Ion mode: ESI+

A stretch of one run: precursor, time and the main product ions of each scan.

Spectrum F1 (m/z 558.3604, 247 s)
<pre>
> 80.0554(51)
> 89.0608(64)
> 133.0861(100)
> 143.1040(58)
> 146.0933(61)
> 177.1140(55)
> 178.1159(46)
> 235.1510(46)
> 279.1812(65)
> 555.3197(74)
</pre>

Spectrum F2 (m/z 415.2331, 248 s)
<pre>
> 97.1009(7)
> 125.1012(6)
> 171.0976(8)
> 173.1382(6)
> 189.1100(11)
> 227.0540(10)
> 227.1210(10)
> 348.0991(7)
> 397.2309(10)
> 415.2345(100)
</pre>

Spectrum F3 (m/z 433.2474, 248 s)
<pre>
> 125.0970(36)
> 171.1006(28)
> 189.1118(34)
> 227.1277(81)
> 245.1395(100)
> 246.1439(16)
> 415.2347(48)
> 416.2399(13)
> 431.2422(16)
> 433.2508(55)
</pre>

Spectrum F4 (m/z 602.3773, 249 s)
<pre>
> 89.0574(78)
> 133.0854(100)
> 221.1376(50)
> 265.1529(53)
> 298.1707(42)
> 374.1872(40)
> 471.2829(34)
> 495.3032(37)
> 599.3152(42)
> 599.8651(60)
</pre>

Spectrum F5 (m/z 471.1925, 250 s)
<pre>
> 135.0789(17)
> 227.1298(20)
> 245.0653(32)
> 263.0801(31)
> 301.0981(41)
> 319.1014(17)
> 435.2779(17)
> 455.2344(15)
> 468.2637(30)
> 471.1918(100)
</pre>

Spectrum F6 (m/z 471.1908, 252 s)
<pre>
> 197.0888(12)
> 213.1098(12)
> 245.0707(23)
> 259.1006(15)
> 263.0252(12)
> 263.0840(17)
> 301.1034(18)
> 319.1042(19)
> 468.2411(14)
> 471.1898(100)
</pre>

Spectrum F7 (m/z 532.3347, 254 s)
<pre>
> 89.0600(100)
> 163.1161(73)
> 177.1176(91)
> 191.1079(78)
> 207.1018(67)
> 305.1683(77)
> 333.9434(57)
> 471.1841(65)
> 514.2836(54)
> 530.3217(68)
</pre>

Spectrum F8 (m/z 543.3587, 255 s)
<pre>
> 89.0596(35)
> 121.0100(30)
> 127.1131(41)
> 133.0869(100)
> 189.0903(30)
> 206.1409(34)
> 209.1527(41)
> 540.3155(39)
> 541.3054(47)
> 541.6467(37)
</pre>

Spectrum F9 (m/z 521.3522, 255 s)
<pre>
> 89.0582(29)
> 103.0740(16)
> 155.0977(15)
> 235.1372(14)
> 239.1257(18)
> 501.2801(15)
> 518.3315(17)
> 519.2922(100)
> 519.3305(50)
> 519.3736(16)
</pre>

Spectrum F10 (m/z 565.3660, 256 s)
<pre>
> 115.0764(12)
> 133.0882(15)
> 226.1125(12)
> 241.1327(13)
> 290.1660(14)
> 361.1924(11)
> 481.7609(11)
> 562.3243(21)
> 563.2827(39)
> 563.3510(100)
</pre>

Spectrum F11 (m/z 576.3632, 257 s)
<pre>
> 89.0575(83)
> 133.0865(87)
> 169.1254(36)
> 177.1093(100)
> 188.1028(52)
> 227.1314(37)
> 523.3036(38)
> 559.3036(39)
> 573.2683(56)
> 573.3524(59)
</pre>

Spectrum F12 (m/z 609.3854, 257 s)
<pre>
> 87.0603(57)
> 113.0600(62)
> 177.1095(66)
> 199.1312(64)
> 250.1244(46)
> 577.3203(45)
> 606.8622(48)
> 606.9040(50)
> 607.3371(100)
> 607.3786(96)
</pre>

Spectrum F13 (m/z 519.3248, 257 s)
<pre>
> 115.0729(24)
> 177.1056(19)
> 183.1061(18)
> 191.1261(23)
> 245.0750(19)
> 421.2305(19)
> 516.2549(19)
> 516.6155(20)
> 517.2773(91)
> 517.3133(100)
</pre>

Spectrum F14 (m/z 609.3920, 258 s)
<pre>
> 89.0578(45)
> 133.0868(74)
> 177.1129(46)
> 221.1356(32)
> 393.1899(31)
> 419.2193(36)
> 594.3820(33)
> 606.3470(55)
> 607.2971(63)
> 607.3539(100)
</pre>

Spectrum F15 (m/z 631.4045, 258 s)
<pre>
> 89.0591(98)
> 127.0776(80)
> 133.0884(71)
> 265.1629(80)
> 295.2014(68)
> 628.3671(100)
> 628.8707(95)
> 629.3027(91)
> 629.3327(91)
> 629.8571(66)
</pre>

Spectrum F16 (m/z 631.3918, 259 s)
<pre>
> 89.0605(100)
> 117.0953(28)
> 133.0841(68)
> 155.1036(28)
> 165.0881(33)
> 177.1116(29)
> 209.1271(36)
> 307.0865(30)
> 491.2667(41)
> 629.3834(47)
</pre>

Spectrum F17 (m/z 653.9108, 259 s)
<pre>
> 115.0766(54)
> 133.0853(74)
> 177.1155(36)
> 213.1438(45)
> 333.1879(40)
> 351.2090(38)
> 363.1916(43)
> 650.4003(79)
> 651.3733(84)
> 652.3811(100)
</pre>

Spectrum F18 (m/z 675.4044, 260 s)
<pre>
> 89.0597(16)
> 101.0573(16)
> 249.1453(16)
> 255.1210(16)
> 615.3925(16)
> 627.3613(18)
> 672.8947(20)
> 673.3288(18)
> 673.3804(26)
> 675.4011(100)
</pre>

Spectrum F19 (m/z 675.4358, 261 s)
<pre>
> 87.0417(78)
> 89.0580(100)
> 123.0425(76)
> 210.0173(64)
> 379.1753(74)
> 387.2169(83)
> 419.2467(64)
> 636.4506(64)
> 641.3623(71)
> 673.9324(83)
</pre>

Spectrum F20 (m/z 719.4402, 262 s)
<pre>
> 124.9929(12)
> 147.1169(15)
> 223.1279(16)
> 348.2282(13)
> 407.1768(12)
> 607.2570(17)
> 716.9177(22)
> 717.3690(14)
> 717.4180(19)
> 719.4310(100)
</pre>

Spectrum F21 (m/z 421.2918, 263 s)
<pre>
> 152.1210(6)
> 176.0783(6)
> 249.1552(6)
> 321.1648(6)
> 361.2350(7)
> 403.2785(7)
> 419.1546(7)
> 419.2413(70)
> 419.2747(51)
> 421.2921(100)
</pre>

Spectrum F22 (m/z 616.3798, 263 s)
<pre>
> 212.9163(45)
> 245.9357(100)
> 247.9324(48)
> 290.9266(42)
> 309.9491(41)
> 393.9688(66)
> 413.9782(39)
> 475.9902(47)
> 540.0056(83)
> 558.0203(51)
</pre>

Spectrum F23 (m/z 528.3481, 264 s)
<pre>
> 89.0594(60)
> 147.0005(52)
> 173.0941(59)
> 177.0918(60)
> 231.1588(65)
> 265.1620(53)
> 309.1548(52)
> 349.1835(72)
> 525.3021(100)
> 525.8246(71)
</pre>

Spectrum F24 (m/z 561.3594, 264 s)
<pre>
> 89.0598(49)
> 115.0763(20)
> 133.0849(22)
> 177.1115(26)
> 279.1516(25)
> 319.1492(28)
> 371.2024(21)
> 481.2673(21)
> 558.3028(31)
> 559.3207(100)
</pre>

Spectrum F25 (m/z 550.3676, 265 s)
<pre>
> 89.0601(58)
> 115.0763(74)
> 133.0854(100)
> 177.1106(73)
> 335.1796(49)
> 547.2833(54)
> 547.3588(71)
> 547.8545(43)
> 548.3035(88)
> 548.3616(73)
</pre>

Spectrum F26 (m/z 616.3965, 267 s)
<pre>
> 244.9229(62)
> 245.9366(75)
> 247.9340(59)
> 287.9451(58)
> 289.9422(52)
> 349.9649(53)
> 393.9709(64)
> 477.9903(100)
> 540.0101(99)
> 558.0175(62)
</pre>

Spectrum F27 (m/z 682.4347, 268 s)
<pre>
> 87.0437(100)
> 89.0625(78)
> 173.1275(80)
> 193.0854(67)
> 342.1594(65)
> 359.1595(67)
> 601.3667(73)
> 679.3458(91)
> 679.4170(80)
> 680.4414(80)
</pre>

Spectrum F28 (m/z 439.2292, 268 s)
<pre>
> 151.1030(11)
> 177.1091(15)
> 183.0648(12)
> 241.1506(13)
> 253.1265(14)
> 312.1250(20)
> 397.2685(11)
> 436.2830(33)
> 437.2729(50)
> 439.2292(100)
</pre>

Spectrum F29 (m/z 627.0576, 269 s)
<pre>
> 89.0611(22)
> 133.0850(22)
> 185.9524(12)
> 221.1438(16)
> 245.9354(12)
> 291.1190(12)
> 541.0088(15)
> 623.0355(51)
> 624.0349(100)
> 625.2955(12)
</pre>

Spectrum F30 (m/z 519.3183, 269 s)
<pre>
> 89.0606(32)
> 141.0823(17)
> 175.1072(18)
> 217.1568(18)
> 265.1418(17)
> 359.2063(20)
> 373.2260(16)
> 483.2937(24)
> 501.3117(32)
> 517.3100(100)
</pre>

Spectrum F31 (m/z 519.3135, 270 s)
<pre>
> 89.0587(24)
> 185.0779(19)
> 199.0914(19)
> 213.1094(15)
> 244.1426(13)
> 449.2542(13)
> 501.3068(29)
> 502.3153(15)
> 516.2625(19)
> 517.3146(100)
</pre>

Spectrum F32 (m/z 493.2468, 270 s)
<pre>
> 89.0607(17)
> 155.0981(18)
> 245.0639(13)
> 305.1273(20)
> 317.1287(13)
> 423.2516(14)
> 481.2098(13)
> 491.2697(55)
> 491.3077(37)
> 493.2404(100)
</pre>

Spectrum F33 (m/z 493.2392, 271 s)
<pre>
> 89.0608(32)
> 135.0792(22)
> 237.1478(16)
> 306.1363(13)
> 475.3134(17)
> 491.1940(19)
> 491.2712(52)
> 491.2905(47)
> 491.3360(19)
> 493.2361(100)
</pre>

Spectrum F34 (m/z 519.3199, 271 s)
<pre>
> 124.0792(15)
> 153.1013(14)
> 173.0959(12)
> 339.1273(13)
> 387.2239(13)
> 503.3271(12)
> 516.2719(16)
> 517.2776(44)
> 517.3135(41)
> 519.3273(100)
</pre>

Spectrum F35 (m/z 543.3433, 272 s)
<pre>
> 89.0574(23)
> 107.0746(19)
> 113.0652(23)
> 133.0847(22)
> 173.1195(17)
> 177.1140(38)
> 199.0927(17)
> 267.1685(17)
> 541.2947(100)
> 541.3735(29)
</pre>

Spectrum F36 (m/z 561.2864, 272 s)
<pre>
> 87.0420(41)
> 89.0581(88)
> 115.0744(41)
> 117.0900(47)
> 133.0883(42)
> 191.1276(37)
> 221.1341(46)
> 387.2055(39)
> 557.8331(40)
> 559.3282(100)
</pre>

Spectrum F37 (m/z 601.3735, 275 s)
<pre>
> 111.0830(18)
> 133.0806(41)
> 146.0925(17)
> 177.1107(28)
> 239.0593(18)
> 523.3055(16)
> 599.2750(17)
> 599.3286(22)
> 599.3592(20)
> 601.3669(100)
</pre>

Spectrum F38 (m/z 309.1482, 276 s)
<pre>
> 133.0647(12)
> 147.0455(11)
> 162.0663(13)
> 163.0753(10)
> 220.0939(12)
> 267.1007(12)
> 277.1190(13)
> 291.1939(11)
> 307.1891(12)
> 309.1499(100)
</pre>

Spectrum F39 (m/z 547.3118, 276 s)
<pre>
> 89.0578(29)
> 133.0886(21)
> 157.0852(21)
> 177.1102(28)
> 373.2228(34)
> 387.2329(21)
> 401.2252(25)
> 511.2960(21)
> 529.3107(47)
> 545.3461(100)
</pre>

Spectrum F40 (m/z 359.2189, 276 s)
<pre>
> 81.0685(16)
> 148.0633(8)
> 201.1482(10)
> 275.0751(10)
> 323.2005(12)
> 340.2697(9)
> 341.2043(11)
> 357.2171(19)
> 357.2598(34)
> 359.2213(100)
</pre>

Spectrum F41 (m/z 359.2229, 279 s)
<pre>
> 174.1196(7)
> 198.1619(7)
> 253.0977(7)
> 253.1379(8)
> 288.1440(7)
> 301.2219(7)
> 341.1924(7)
> 357.2109(8)
> 357.2601(12)
> 359.2186(100)
</pre>

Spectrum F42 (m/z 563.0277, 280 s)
<pre>
> 101.0611(18)
> 177.1108(18)
> 191.1312(12)
> 195.0977(15)
> 237.0725(14)
> 275.1711(11)
> 505.3027(14)
> 560.2973(21)
> 561.2879(25)
> 561.3454(100)
</pre>

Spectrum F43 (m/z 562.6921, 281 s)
<pre>
> 89.0596(100)
> 133.0846(89)
> 177.1169(53)
> 193.0888(34)
> 225.1163(31)
> 251.1265(34)
> 540.6388(38)
> 559.2944(38)
> 560.3291(68)
> 560.6631(35)
</pre>

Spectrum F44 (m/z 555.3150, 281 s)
<pre>
> 89.0598(6)
> 133.0846(8)
> 177.1136(15)
> 184.0751(7)
> 245.1414(8)
> 409.2082(10)
> 553.3004(14)
> 553.3279(14)
> 553.6404(8)
> 555.3140(100)
</pre>

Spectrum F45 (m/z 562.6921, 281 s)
<pre>
> 89.0590(79)
> 102.0677(54)
> 133.0853(50)
> 153.1032(36)
> 173.1032(52)
> 173.1207(36)
> 177.1129(100)
> 559.3376(32)
> 560.2932(63)
> 560.9929(30)
</pre>

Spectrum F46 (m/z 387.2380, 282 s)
<pre>
> 109.1019(18)
> 125.0888(10)
> 167.1093(8)
> 216.1206(11)
> 264.0953(9)
> 293.2109(10)
> 299.2578(10)
> 315.1751(9)
> 385.2217(9)
> 387.2346(100)
</pre>

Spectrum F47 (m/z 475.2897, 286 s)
<pre>
> 107.0825(26)
> 133.1017(29)
> 161.0963(37)
> 331.1712(30)
> 351.1552(32)
> 401.1879(40)
> 472.2773(55)
> 473.2072(35)
> 473.2549(100)
> 473.2898(71)
</pre>

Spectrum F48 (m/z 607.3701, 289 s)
<pre>
> 133.0839(12)
> 177.1109(12)
> 305.1308(10)
> 416.2389(9)
> 604.0421(14)
> 604.3551(33)
> 605.2603(10)
> 605.3052(19)
> 605.3694(16)
> 607.3671(100)
</pre>

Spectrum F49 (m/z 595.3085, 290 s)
<pre>
> 115.0724(13)
> 133.0867(42)
> 147.1014(18)
> 175.1316(27)
> 209.0745(12)
> 409.2161(13)
> 536.2901(12)
> 592.3033(12)
> 593.3344(63)
> 595.3124(100)
</pre>

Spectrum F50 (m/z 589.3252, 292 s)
<pre>
> 133.0841(71)
> 177.1113(42)
> 189.1112(52)
> 213.1095(60)
> 227.1275(100)
> 383.2057(69)
> 401.2188(81)
> 415.2329(54)
> 553.2994(80)
> 587.3341(46)
</pre>

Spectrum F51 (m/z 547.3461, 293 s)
<pre>
> 89.0588(14)
> 125.0962(44)
> 133.0875(16)
> 245.1353(29)
> 359.2449(31)
> 369.2265(39)
> 387.2381(100)
> 511.3309(16)
> 529.3403(44)
> 545.3326(39)
</pre>

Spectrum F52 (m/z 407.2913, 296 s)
<pre>
> 84.0791(7)
> 147.1183(7)
> 168.0755(7)
> 203.1778(7)
> 256.2648(7)
> 274.0822(7)
> 318.8095(7)
> 405.2438(8)
> 405.2742(11)
> 407.2892(100)
</pre>

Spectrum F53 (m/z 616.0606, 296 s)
<pre>
> 89.0606(89)
> 133.0818(42)
> 177.1121(36)
> 243.9394(48)
> 247.9357(44)
> 377.2331(39)
> 413.9785(43)
> 475.9937(38)
> 540.0083(77)
> 613.3438(100)
</pre>

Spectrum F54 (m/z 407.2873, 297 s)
<pre>
> 114.0599(6)
> 121.0629(5)
> 131.0010(5)
> 131.0869(7)
> 209.1058(6)
> 212.2401(9)
> 291.1295(5)
> 405.2354(11)
> 405.2689(8)
> 407.2902(100)
</pre>

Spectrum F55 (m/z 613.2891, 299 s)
<pre>
> 89.0600(48)
> 133.0852(57)
> 177.1108(33)
> 227.0617(18)
> 245.0723(32)
> 263.0804(31)
> 425.1880(30)
> 453.1796(22)
> 611.3048(27)
> 613.2894(100)
</pre>

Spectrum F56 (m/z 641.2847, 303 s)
<pre>
> 168.1060(15)
> 227.0576(17)
> 227.1267(22)
> 245.0739(17)
> 263.0789(31)
> 453.1809(35)
> 471.1874(15)
> 638.0431(21)
> 638.3724(14)
> 641.2850(100)
</pre>

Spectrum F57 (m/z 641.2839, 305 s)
<pre>
> 89.0560(22)
> 99.0792(20)
> 133.0851(22)
> 227.1299(29)
> 245.0674(30)
> 263.0800(27)
> 453.1814(29)
> 471.1936(25)
> 639.3344(39)
> 641.2828(100)
</pre>

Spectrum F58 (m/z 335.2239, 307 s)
<pre>
> 151.0839(39)
> 168.1212(37)
> 223.2095(37)
> 265.0866(35)
> 312.9962(51)
> 317.2135(41)
> 319.1913(45)
> 333.1707(41)
> 333.2051(100)
> 333.2502(48)
</pre>

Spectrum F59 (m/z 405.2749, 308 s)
<pre>
> 148.0630(8)
> 203.1288(7)
> 275.0840(8)
> 279.2305(6)
> 313.1251(7)
> 346.1212(8)
> 365.1548(7)
> 403.2457(15)
> 403.2863(10)
> 405.2730(100)
</pre>

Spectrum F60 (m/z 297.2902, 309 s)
<pre>
> 98.0706(11)
> 125.0966(17)
> 139.1133(10)
> 142.0795(11)
> 154.0807(10)
> 202.0951(12)
> 253.1954(13)
> 253.2709(11)
> 261.1357(10)
> 297.2903(100)
</pre>

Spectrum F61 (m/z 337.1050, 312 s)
<pre>
> 123.0721(5)
> 138.0567(6)
> 152.1005(6)
> 216.1393(7)
> 231.0867(5)
> 275.1121(6)
> 308.8806(7)
> 312.0915(6)
> 335.2198(95)
> 337.1014(100)
</pre>

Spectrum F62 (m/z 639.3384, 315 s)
<pre>
> 89.0593(34)
> 133.0832(42)
> 177.1143(30)
> 227.1285(21)
> 237.1496(15)
> 299.1454(16)
> 451.2341(29)
> 637.3024(19)
> 637.3533(53)
> 639.3458(100)
</pre>

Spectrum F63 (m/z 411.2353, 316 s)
<pre>
> 133.1006(13)
> 156.0330(9)
> 170.0976(8)
> 225.1182(14)
> 292.1830(9)
> 371.2140(11)
> 405.1619(9)
> 409.1237(9)
> 409.2167(13)
> 411.2340(100)
</pre>

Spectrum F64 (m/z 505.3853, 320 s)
<pre>
> 225.1002(28)
> 226.0983(9)
> 282.2787(7)
> 345.1827(8)
> 350.3181(100)
> 351.3192(32)
> 488.7971(8)
> 502.3203(7)
> 503.3008(46)
> 505.3875(100)
</pre>

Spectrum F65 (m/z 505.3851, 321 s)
<pre>
> 156.0749(12)
> 225.0983(32)
> 232.1150(8)
> 342.0712(6)
> 350.3172(100)
> 351.3217(32)
> 352.3186(8)
> 503.2608(8)
> 503.3354(26)
> 505.3879(90)
</pre>

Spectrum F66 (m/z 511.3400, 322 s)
<pre>
> 101.0592(10)
> 149.1005(8)
> 183.1013(11)
> 193.1647(7)
> 310.6875(8)
> 475.3079(9)
> 493.3936(9)
> 508.8463(7)
> 509.2990(7)
> 511.3420(100)
</pre>

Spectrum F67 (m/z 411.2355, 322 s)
<pre>
> 113.0774(9)
> 151.0864(6)
> 163.1142(8)
> 177.1215(6)
> 231.1300(7)
> 295.0394(8)
> 375.1353(9)
> 405.1667(9)
> 409.2860(11)
> 411.2329(100)
</pre>

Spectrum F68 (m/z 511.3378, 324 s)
<pre>
> 152.1021(10)
> 157.1035(12)
> 182.1361(11)
> 307.1482(12)
> 368.3269(12)
> 457.2707(11)
> 493.3109(15)
> 509.2903(12)
> 509.3228(16)
> 511.3436(100)
</pre>

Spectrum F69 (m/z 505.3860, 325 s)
<pre>
> 173.1121(6)
> 211.1627(7)
> 225.0983(12)
> 226.0959(7)
> 350.3166(84)
> 351.3184(31)
> 352.3130(11)
> 471.3288(7)
> 503.3259(49)
> 505.3844(100)
</pre>

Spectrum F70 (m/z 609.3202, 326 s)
<pre>
> 89.0584(25)
> 99.0815(7)
> 173.1155(7)
> 177.1166(11)
> 421.2135(8)
> 606.3656(13)
> 607.2991(11)
> 607.3427(22)
> 607.4048(8)
> 609.3214(100)
</pre>

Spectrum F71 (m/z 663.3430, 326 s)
<pre>
> 133.0841(16)
> 177.1057(28)
> 184.0705(15)
> 198.1125(15)
> 221.1398(29)
> 331.1619(13)
> 409.2201(13)
> 547.3599(13)
> 661.3722(26)
> 663.3354(100)
</pre>

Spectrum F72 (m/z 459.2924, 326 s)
<pre>
> 196.0863(4)
> 221.1363(4)
> 235.1322(5)
> 385.1895(4)
> 393.0400(5)
> 445.3353(7)
> 456.3668(4)
> 457.2065(6)
> 457.3134(17)
> 459.2955(100)
</pre>

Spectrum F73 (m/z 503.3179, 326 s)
<pre>
> 163.1255(6)
> 166.0973(9)
> 225.1001(14)
> 345.2023(8)
> 346.2031(6)
> 350.3172(100)
> 351.3068(9)
> 501.2744(15)
> 501.3217(25)
> 503.3209(79)
</pre>

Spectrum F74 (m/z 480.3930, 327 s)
<pre>
> 104.1056(9)
> 199.1690(17)
> 200.1040(30)
> 240.2671(11)
> 279.1863(10)
> 350.3132(68)
> 351.3185(15)
> 373.1686(10)
> 478.4091(23)
> 480.3913(100)
</pre>

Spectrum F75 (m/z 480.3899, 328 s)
<pre>
> 89.0606(8)
> 184.0730(6)
> 199.1697(15)
> 281.2935(12)
> 337.2831(8)
> 350.3172(43)
> 351.3222(20)
> 415.6655(6)
> 478.4150(17)
> 480.3889(100)
</pre>

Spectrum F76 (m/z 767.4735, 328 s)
<pre>
> 89.0587(17)
> 133.0846(15)
> 199.1763(8)
> 227.1656(5)
> 437.2140(6)
> 579.3468(7)
> 591.0157(5)
> 763.5240(7)
> 765.4449(13)
> 767.4692(100)
</pre>

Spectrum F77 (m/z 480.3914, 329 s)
<pre>
> 199.1681(20)
> 200.1030(14)
> 240.2672(14)
> 282.2864(7)
> 350.3163(77)
> 351.3184(23)
> 368.3270(8)
> 409.1624(9)
> 478.4163(46)
> 480.3920(100)
</pre>

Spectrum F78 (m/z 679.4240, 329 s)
<pre>
> 89.0591(9)
> 117.0902(14)
> 133.0836(23)
> 175.1169(10)
> 184.0740(8)
> 277.0911(9)
> 351.2106(9)
> 676.3945(10)
> 677.4162(27)
> 679.4238(100)
</pre>

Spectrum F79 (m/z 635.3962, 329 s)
<pre>
> 89.0573(15)
> 103.0743(14)
> 133.0841(24)
> 153.1014(10)
> 171.0993(11)
> 177.1135(10)
> 323.1922(8)
> 632.4033(11)
> 633.3816(26)
> 635.3989(100)
</pre>

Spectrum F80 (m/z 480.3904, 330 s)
<pre>
> 89.0599(6)
> 118.8612(6)
> 199.1728(9)
> 200.1038(13)
> 282.3010(9)
> 350.3179(64)
> 351.3164(23)
> 477.2737(6)
> 478.4059(31)
> 480.3919(100)
</pre>

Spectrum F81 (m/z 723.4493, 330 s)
<pre>
> 159.1177(7)
> 173.0946(8)
> 221.1482(8)
> 227.1264(13)
> 275.1616(8)
> 415.2153(12)
> 597.8909(7)
> 721.4009(10)
> 721.4479(18)
> 723.4508(100)
</pre>

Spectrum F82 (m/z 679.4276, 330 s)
<pre>
> 89.0618(22)
> 115.0721(20)
> 147.1043(16)
> 177.1141(31)
> 231.1436(16)
> 365.2262(15)
> 369.2364(14)
> 677.3619(20)
> 677.4239(35)
> 679.4271(100)
</pre>

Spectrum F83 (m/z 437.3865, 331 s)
<pre>
> 89.0606(4)
> 93.0745(3)
> 139.0873(5)
> 155.0809(6)
> 157.0972(16)
> 434.3855(3)
> 435.2638(7)
> 435.3219(20)
> 435.3680(22)
> 437.3838(100)
</pre>

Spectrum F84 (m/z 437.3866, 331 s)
<pre>
> 139.0858(3)
> 157.0955(27)
> 158.0985(3)
> 177.1273(3)
> 200.1204(2)
> 325.3174(5)
> 435.2590(5)
> 435.3211(15)
> 435.3709(24)
> 437.3838(100)
</pre>

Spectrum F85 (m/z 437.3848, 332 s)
<pre>
> 139.0847(2)
> 155.0819(2)
> 157.0962(20)
> 241.2657(2)
> 273.1851(2)
> 434.3699(2)
> 435.2497(2)
> 435.3209(22)
> 435.3641(13)
> 437.3867(100)
</pre>

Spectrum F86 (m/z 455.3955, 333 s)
<pre>
> 137.1343(7)
> 157.1015(17)
> 167.0336(7)
> 235.1696(7)
> 282.2815(25)
> 359.2167(7)
> 421.2975(8)
> 439.3067(6)
> 453.3756(11)
> 455.3935(100)
</pre>

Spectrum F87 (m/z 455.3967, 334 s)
<pre>
> 157.0993(36)
> 159.1193(16)
> 217.1609(15)
> 263.0892(15)
> 282.2802(100)
> 283.2814(17)
> 326.3031(17)
> 337.7177(11)
> 452.3635(16)
> 455.3945(53)
</pre>

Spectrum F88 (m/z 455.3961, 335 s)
<pre>
> 142.0915(8)
> 157.0966(22)
> 158.1009(8)
> 174.1225(14)
> 217.1657(7)
> 239.1261(8)
> 282.2785(57)
> 283.2885(10)
> 453.2705(11)
> 455.3931(100)
</pre>

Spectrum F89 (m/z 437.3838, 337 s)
<pre>
> 139.0858(2)
> 155.0808(2)
> 157.0986(9)
> 325.3249(7)
> 351.3366(2)
> 435.2105(1)
> 435.2558(2)
> 435.3187(7)
> 435.3716(10)
> 437.3852(100)
</pre>

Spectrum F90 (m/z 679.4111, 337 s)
<pre>
> 177.1180(13)
> 184.0734(24)
> 267.1262(10)
> 289.1524(10)
> 362.1085(10)
> 419.1712(11)
> 570.3384(11)
> 676.0861(13)
> 677.3766(57)
> 679.4188(100)
</pre>

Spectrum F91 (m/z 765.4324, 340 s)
<pre>
> 123.0397(14)
> 207.0638(15)
> 211.0921(12)
> 360.7076(12)
> 549.0776(12)
> 605.7792(13)
> 761.4222(17)
> 762.4237(16)
> 763.3887(14)
> 765.4401(100)
</pre>

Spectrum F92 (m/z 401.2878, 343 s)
<pre>
> 121.1027(3)
> 278.1339(2)
> 282.2318(3)
> 282.2801(62)
> 283.2793(13)
> 284.2843(3)
> 333.1362(2)
> 399.2135(2)
> 399.3080(3)
> 401.2891(100)
</pre>

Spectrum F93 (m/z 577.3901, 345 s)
<pre>
> 89.0572(5)
> 133.0857(4)
> 262.1960(6)
> 291.2003(5)
> 342.2142(5)
> 431.2348(5)
> 560.3716(5)
> 575.2948(7)
> 575.3320(9)
> 577.3967(100)
</pre>

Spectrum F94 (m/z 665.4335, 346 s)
<pre>
> 87.0457(11)
> 89.0577(12)
> 133.0851(9)
> 188.1079(8)
> 325.3202(8)
> 371.1695(20)
> 662.4083(12)
> 663.3387(21)
> 663.3995(23)
> 665.4426(100)
</pre>

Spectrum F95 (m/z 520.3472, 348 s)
<pre>
> 104.1069(23)
> 133.0847(9)
> 156.0778(15)
> 184.0728(79)
> 282.2793(12)
> 395.2746(14)
> 517.3262(19)
> 518.2831(16)
> 518.3466(15)
> 520.3408(100)
</pre>

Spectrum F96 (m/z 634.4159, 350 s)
<pre>
> 142.0847(14)
> 154.0856(39)
> 172.1031(11)
> 454.3524(100)
> 455.3579(32)
> 472.3669(20)
> 616.4013(8)
> 617.4136(6)
> 631.4260(9)
> 632.4319(18)
</pre>

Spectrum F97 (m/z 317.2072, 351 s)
<pre>
> 81.0704(10)
> 109.0981(10)
> 149.0641(9)
> 228.1474(7)
> 233.2255(7)
> 273.2190(7)
> 299.1310(8)
> 303.1719(8)
> 315.2029(13)
> 317.2110(100)
</pre>

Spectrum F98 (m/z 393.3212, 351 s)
<pre>
> 97.0998(3)
> 113.0719(4)
> 133.0816(4)
> 196.1260(3)
> 255.1882(3)
> 264.2459(4)
> 281.2905(4)
> 307.1436(4)
> 391.2068(5)
> 393.3210(100)
</pre>

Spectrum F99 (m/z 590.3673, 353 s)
<pre>
> 83.0479(7)
> 175.1454(6)
> 221.1401(7)
> 307.2608(13)
> 308.2704(6)
> 317.2133(12)
> 587.3582(13)
> 588.3735(10)
> 588.4102(9)
> 590.3654(100)
</pre>

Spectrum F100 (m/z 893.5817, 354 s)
<pre>
> 133.0847(1)
> 325.3226(4)
> 595.3236(1)
> 596.3289(1)
> 668.2429(1)
> 779.4724(2)
> 889.5489(1)
> 889.6503(1)
> 891.5288(1)
> 893.5798(100)
</pre>

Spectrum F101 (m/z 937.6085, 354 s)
<pre>
> 307.2615(2)
> 325.3204(2)
> 639.3473(1)
> 639.4006(1)
> 823.4967(4)
> 933.5645(2)
> 933.6617(2)
> 933.7238(1)
> 935.5403(1)
> 937.6087(100)
</pre>

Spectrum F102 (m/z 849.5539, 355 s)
<pre>
> 133.0883(2)
> 307.2636(1)
> 325.3246(3)
> 551.3048(1)
> 735.4544(1)
> 751.5088(1)
> 845.6055(4)
> 846.5516(2)
> 847.4993(1)
> 849.5551(100)
</pre>

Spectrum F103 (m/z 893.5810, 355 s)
<pre>
> 89.0556(1)
> 307.2589(1)
> 325.3221(3)
> 326.3179(1)
> 779.4686(2)
> 877.4689(1)
> 889.6225(2)
> 890.4385(1)
> 890.6267(1)
> 893.5800(100)
</pre>

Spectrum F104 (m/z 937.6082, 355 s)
<pre>
> 242.2905(1)
> 307.2709(1)
> 308.2638(2)
> 325.3245(1)
> 551.3132(1)
> 639.3500(1)
> 823.5200(2)
> 824.4898(2)
> 933.6638(2)
> 937.6077(100)
</pre>

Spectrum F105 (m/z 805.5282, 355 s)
<pre>
> 307.2544(1)
> 317.2101(2)
> 325.3259(3)
> 327.3321(2)
> 451.2099(1)
> 691.4301(2)
> 744.3905(1)
> 801.5586(2)
> 803.4540(2)
> 805.5274(100)
</pre>

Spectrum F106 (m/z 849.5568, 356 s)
<pre>
> 307.2763(1)
> 308.2658(1)
> 325.3190(5)
> 735.4562(1)
> 845.5129(1)
> 845.6111(2)
> 846.5106(1)
> 846.6061(2)
> 847.5305(1)
> 849.5548(100)
</pre>

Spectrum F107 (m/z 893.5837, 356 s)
<pre>
> 133.0901(2)
> 282.2810(2)
> 307.2602(3)
> 325.3192(4)
> 595.3291(2)
> 779.4765(2)
> 889.6135(2)
> 891.4908(2)
> 891.6201(1)
> 893.5828(100)
</pre>

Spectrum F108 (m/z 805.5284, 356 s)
<pre>
> 89.0583(1)
> 325.3195(4)
> 433.2085(1)
> 507.2700(2)
> 691.4136(2)
> 710.0779(2)
> 801.5801(1)
> 802.5068(1)
> 802.5763(2)
> 805.5286(100)
</pre>

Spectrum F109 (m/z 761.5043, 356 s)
<pre>
> 133.0880(2)
> 307.2623(2)
> 308.2668(3)
> 433.1949(2)
> 461.2448(2)
> 516.7419(2)
> 647.4066(4)
> 757.4248(2)
> 759.9905(2)
> 761.5026(100)
</pre>

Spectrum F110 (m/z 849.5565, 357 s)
<pre>
> 184.0724(2)
> 325.3226(8)
> 326.3285(2)
> 735.4523(2)
> 845.5132(2)
> 845.6121(3)
> 846.5323(2)
> 846.5969(2)
> 847.4671(2)
> 849.5538(100)
</pre>

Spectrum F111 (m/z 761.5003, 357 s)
<pre>
> 89.0602(3)
> 125.0968(1)
> 133.0835(3)
> 415.1849(2)
> 474.2956(2)
> 647.3957(4)
> 663.4667(2)
> 758.9717(1)
> 759.4117(2)
> 761.5041(100)
</pre>

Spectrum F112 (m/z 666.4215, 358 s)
<pre>
> 85.0999(5)
> 117.0912(6)
> 133.0854(9)
> 144.0748(5)
> 177.1154(7)
> 655.9313(7)
> 663.4058(14)
> 663.9378(19)
> 664.4205(8)
> 666.4153(100)
</pre>

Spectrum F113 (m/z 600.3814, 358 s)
<pre>
> 133.0860(14)
> 177.1158(10)
> 210.1180(7)
> 265.1612(6)
> 276.1582(6)
> 589.3871(6)
> 597.3674(10)
> 597.8831(7)
> 598.3969(11)
> 600.3777(100)
</pre>

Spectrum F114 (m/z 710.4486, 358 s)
<pre>
> 133.0842(18)
> 221.1365(7)
> 262.1341(5)
> 263.1492(6)
> 298.1713(6)
> 677.4333(7)
> 707.4450(10)
> 707.9712(31)
> 708.4619(17)
> 710.4380(100)
</pre>

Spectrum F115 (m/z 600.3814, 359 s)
<pre>
> 85.1011(6)
> 89.0578(7)
> 133.0849(15)
> 177.1128(8)
> 221.1406(6)
> 589.3893(4)
> 597.3695(5)
> 597.8901(10)
> 598.4045(11)
> 600.3770(100)
</pre>

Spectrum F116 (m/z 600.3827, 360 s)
<pre>
> 89.0598(6)
> 133.0875(7)
> 155.0997(4)
> 177.1103(6)
> 199.1272(5)
> 221.1387(5)
> 597.3658(5)
> 597.9054(7)
> 598.3995(10)
> 600.3777(100)
</pre>

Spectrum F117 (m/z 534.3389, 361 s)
<pre>
> 89.0589(9)
> 133.0869(13)
> 155.0994(9)
> 177.1113(12)
> 227.2029(5)
> 378.3474(6)
> 531.3329(7)
> 531.8316(3)
> 532.3614(7)
> 534.3378(100)
</pre>

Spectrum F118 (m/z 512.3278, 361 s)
<pre>
> 85.0992(7)
> 89.0606(16)
> 133.0853(17)
> 134.0895(4)
> 155.0981(4)
> 177.1113(12)
> 227.2009(6)
> 501.3346(4)
> 501.8304(7)
> 512.3246(100)
</pre>
